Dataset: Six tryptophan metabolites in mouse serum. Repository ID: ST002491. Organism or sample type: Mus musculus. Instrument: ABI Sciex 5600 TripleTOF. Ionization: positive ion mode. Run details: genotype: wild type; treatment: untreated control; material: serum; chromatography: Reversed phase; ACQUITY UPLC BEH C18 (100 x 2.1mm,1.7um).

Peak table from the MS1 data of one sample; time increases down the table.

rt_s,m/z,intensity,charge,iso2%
817,628.4293,1.2e3,-,-
817,522.8737,1.2e3,-,-
817,413.1988,1.0e3,-,-
817,335.2194,9.8e2,-,-
817,319.2256,9.6e2,-,-
817,366.3729,8.0e2,-,-
817,309.2048,7.7e2,-,-
817,685.4709,7.6e2,-,-
817,98.9608,7.6e2,-,-
817,556.3691,7.2e2,-,-
820,297.2424,1.5e3,-,-
820,317.2115,1.4e3,-,-
820,369.3525,9.5e2,-,-
820,481.3276,8.6e2,-,-
820,307.2262,6.7e2,-,-
820,509.3313,5.0e2,-,-
822,599.4340,1.2e3,-,-
822,542.3887,9.3e2,-,-
825,467.3211,1.4e3,-,-
825,619.9095,9.8e2,-,-
827,295.2270,1.7e3,-,-
834,679.4822,1.6e3,-,-
844,605.4012,1.4e3,-,-
844,442.3388,1.3e3,-,-
846,309.2277,1.5e3,-,-
846,425.3162,1.4e3,-,-
846,641.4438,1.3e3,-,-
846,124.0863,1.1e3,-,-
848,564.3089,9.9e2,-,-
853,561.3824,1.6e3,-,-
853,126.9628,1.5e3,-,-
853,539.3665,1.5e3,-,-
853,353.1564,7.5e2,-,-
855,367.2698,1.6e3,-,-
858,771.0413,9.3e2,-,-
860,149.0236,1.6e3,-,-
863,591.2603,1.7e3,-,-
865,297.6482,1.8e3,-,-
870,275.1359,1.5e3,-,-
870,271.2630,1.4e3,-,-
